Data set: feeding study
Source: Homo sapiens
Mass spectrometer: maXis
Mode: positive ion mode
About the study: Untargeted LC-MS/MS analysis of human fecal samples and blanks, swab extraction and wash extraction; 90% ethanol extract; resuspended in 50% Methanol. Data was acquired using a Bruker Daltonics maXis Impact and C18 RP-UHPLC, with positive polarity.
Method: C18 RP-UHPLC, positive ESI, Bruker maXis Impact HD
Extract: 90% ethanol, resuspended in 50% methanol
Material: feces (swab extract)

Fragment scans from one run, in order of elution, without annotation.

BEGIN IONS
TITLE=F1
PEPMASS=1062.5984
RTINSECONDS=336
87.0420 13
89.0569 48
117.0870 12
124.0762 17
131.0661 11
133.0811 100
144.0720 22
146.0885 15
166.0854 22
175.0906 11
177.1066 51
188.0966 19
210.1090 12
221.1305 17
END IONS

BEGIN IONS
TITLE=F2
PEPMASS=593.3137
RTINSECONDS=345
73.0261 21
80.0516 13
87.0417 11
89.0568 60
102.0638 28
124.0755 38
133.0811 68
146.0883 13
166.0843 11
177.1055 36
180.0950 100
303.1590 48
343.1530 20
344.1580 11
END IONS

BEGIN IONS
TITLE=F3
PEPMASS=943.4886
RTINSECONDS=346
141.0129 19
147.0595 14
177.1575 9
203.1720 16
217.1870 11
219.1662 10
221.1823 11
233.1807 9
405.3359 13
423.3458 96
424.3485 34
441.3566 100
442.3603 33
599.3710 16
END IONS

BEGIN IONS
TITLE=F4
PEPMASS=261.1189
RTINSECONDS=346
95.0828 10
109.0598 6
121.0995 9
123.0751 10
131.0794 6
133.0947 7
137.0916 7
139.0032 6
147.0763 8
147.1145 6
179.0963 6
181.0110 7
259.1046 21
261.1206 100
END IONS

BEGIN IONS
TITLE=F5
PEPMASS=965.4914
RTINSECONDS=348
87.0424 10
89.0583 19
133.0845 36
146.0908 10
166.0839 16
175.0929 12
177.1087 31
210.1117 10
221.1362 10
397.2620 14
507.1376 10
631.2681 17
632.2756 11
965.4896 100
END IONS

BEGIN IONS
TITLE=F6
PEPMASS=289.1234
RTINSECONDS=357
107.0851 15
121.1016 7
123.0798 12
135.0815 6
135.1119 7
139.0039 14
147.1177 8
151.0757 6
157.0164 12
166.0814 8
173.0930 6
193.0888 6
287.1071 7
289.1216 100
END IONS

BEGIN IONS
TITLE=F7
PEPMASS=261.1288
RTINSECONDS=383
95.0905 6
105.0680 8
109.0628 8
111.0805 5
123.0790 9
133.1012 7
137.0946 5
139.0061 10
157.0167 9
163.0334 5
169.0875 8
205.0775 5
259.1155 26
261.1294 100
END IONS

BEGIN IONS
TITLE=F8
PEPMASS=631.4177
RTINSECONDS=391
123.0414 38
133.0860 42
137.0567 29
149.0592 51
157.0486 30
175.0598 29
181.0840 33
201.1625 24
209.0793 27
337.1037 100
421.3483 27
439.3585 29
629.3759 95
629.8795 36
END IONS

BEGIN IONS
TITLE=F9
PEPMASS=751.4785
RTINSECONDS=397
123.0436 4
133.0862 3
137.0574 3
166.0882 2
197.0776 4
211.0917 2
251.1288 2
253.1042 2
337.1057 3
441.2110 3
679.4564 8
680.4544 2
749.4415 2
751.4792 100
END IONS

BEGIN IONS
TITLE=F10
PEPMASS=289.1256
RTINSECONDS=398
95.0870 13
97.0652 7
99.0427 7
111.0431 9
119.0842 7
123.0820 20
137.0943 7
138.0657 7
139.0054 7
139.0753 7
153.0839 7
167.1039 7
169.0854 11
289.1247 100
END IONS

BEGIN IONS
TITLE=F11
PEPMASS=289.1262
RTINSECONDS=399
97.0647 10
109.0672 8
115.0069 6
121.1009 9
123.0789 15
133.1032 6
137.0996 10
139.1121 7
149.0920 6
153.0539 6
169.0849 7
209.0503 5
287.1472 8
289.1254 100
END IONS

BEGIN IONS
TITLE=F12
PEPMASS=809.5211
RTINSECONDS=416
97.0640 3
102.0673 3
115.0744 3
123.0410 5
133.0874 3
137.0575 3
195.1004 3
209.0794 4
211.0925 3
251.1238 3
253.1369 3
737.5035 6
807.4514 3
809.5211 100
END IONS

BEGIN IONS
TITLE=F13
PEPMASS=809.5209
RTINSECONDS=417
97.0651 7
123.0425 8
133.0852 6
137.0582 7
165.0919 7
181.0844 13
195.0987 9
197.0802 8
209.0813 9
237.1110 8
255.1198 10
283.1138 7
329.1596 6
809.5196 100
END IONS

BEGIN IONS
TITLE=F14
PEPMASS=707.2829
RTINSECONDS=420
123.0413 20
123.0811 12
133.0867 7
137.0558 15
144.0774 8
188.1029 10
195.1004 9
197.0798 14
209.0786 14
237.1129 10
365.1376 100
366.1378 17
705.3663 10
705.4348 17
END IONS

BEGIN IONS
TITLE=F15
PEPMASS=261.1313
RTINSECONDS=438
79.0572 10
81.0696 9
95.0875 9
97.0646 10
109.1008 9
123.0804 11
133.1015 9
137.1329 7
139.0101 6
147.1163 7
167.0724 7
175.0341 8
259.1187 18
261.1306 100
END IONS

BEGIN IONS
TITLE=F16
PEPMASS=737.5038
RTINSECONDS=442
123.0423 1
123.0805 2
133.0852 1
137.0561 1
177.1127 2
197.0798 2
209.0804 2
237.1093 1
247.2048 1
359.2966 3
365.1356 1
735.4268 3
735.9262 1
737.5037 100
END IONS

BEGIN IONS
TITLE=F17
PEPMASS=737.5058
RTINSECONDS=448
89.0608 1
97.0646 1
123.0426 3
133.0873 2
137.0580 2
181.0843 2
197.0788 2
209.0805 2
251.1250 2
255.1212 1
281.1363 1
735.3771 2
735.4229 2
737.5063 100
END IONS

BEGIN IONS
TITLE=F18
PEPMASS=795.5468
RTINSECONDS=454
123.0417 1
123.0804 1
133.0860 1
137.0580 1
181.0842 1
197.0804 1
209.0795 1
211.0931 1
223.0942 1
253.1089 1
339.2243 1
499.3499 1
793.5276 1
795.5472 100
END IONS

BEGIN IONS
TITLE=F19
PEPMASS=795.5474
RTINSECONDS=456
133.0870 1
137.0579 1
181.0854 1
197.0788 1
253.1083 1
793.5278 1
795.5471 100
END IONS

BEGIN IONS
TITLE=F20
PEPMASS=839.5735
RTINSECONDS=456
123.0441 1
123.0825 1
133.0855 1
134.0896 1
181.0854 1
197.0787 1
836.6268 1
839.5731 100
END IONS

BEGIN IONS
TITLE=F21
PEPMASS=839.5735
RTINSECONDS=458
89.0604 1
123.0427 1
133.0865 1
177.1128 1
209.0793 1
707.5031 1
836.6226 1
837.4606 1
839.5730 100
END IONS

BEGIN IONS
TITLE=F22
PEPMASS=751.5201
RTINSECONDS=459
751.5204 100
END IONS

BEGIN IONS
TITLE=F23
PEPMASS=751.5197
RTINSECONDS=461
751.5196 100
END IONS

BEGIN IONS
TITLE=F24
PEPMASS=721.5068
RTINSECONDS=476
123.0426 3
123.0803 3
131.0719 2
137.0582 3
138.0648 2
181.0831 2
197.0795 3
209.0783 3
211.0953 2
237.1110 3
255.1238 2
385.1841 2
719.3856 2
721.5098 100
END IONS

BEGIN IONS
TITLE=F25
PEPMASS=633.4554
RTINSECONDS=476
123.0426 2
123.0804 1
137.0574 2
181.0845 1
195.1012 1
197.0776 2
209.0815 1
255.1199 2
295.1181 1
313.1577 1
329.1574 2
330.1664 1
631.4501 1
633.4559 100
END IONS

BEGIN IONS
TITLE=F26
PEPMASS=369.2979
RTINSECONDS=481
109.1025 3
121.1034 4
123.0430 9
123.0802 8
137.0964 5
139.0779 4
177.0908 4
179.1058 3
183.0624 5
209.0806 13
237.1104 7
293.1382 3
324.3264 3
369.2974 100
END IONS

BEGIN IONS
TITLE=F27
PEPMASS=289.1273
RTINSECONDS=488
83.0499 6
112.0840 6
113.0593 12
123.0778 11
130.0774 6
131.0860 7
135.0783 6
139.0062 13
153.0919 6
161.1311 6
165.0883 7
169.0838 10
173.0613 6
289.1265 100
END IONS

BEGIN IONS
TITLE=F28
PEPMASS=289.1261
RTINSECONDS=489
93.0713 7
97.0617 6
107.0832 7
109.0660 7
109.0997 6
119.0854 7
121.1022 6
123.0818 15
133.1024 6
137.0967 9
139.0075 6
139.0756 13
148.0654 6
289.1263 100
END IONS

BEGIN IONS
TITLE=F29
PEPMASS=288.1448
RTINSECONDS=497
99.0072 16
113.0233 19
131.0334 25
147.0664 30
149.0449 15
151.0246 14
161.0266 18
171.0469 27
173.0265 29
173.0629 100
174.0653 18
175.0422 79
187.0425 70
189.0573 49
END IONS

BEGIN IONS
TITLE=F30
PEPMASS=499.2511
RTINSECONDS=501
123.0424 53
137.0565 28
139.0732 25
181.0842 46
193.0828 44
195.0990 44
197.0782 31
209.0805 48
223.0936 28
237.1095 58
251.1254 29
255.1234 33
295.1538 31
497.2777 100
END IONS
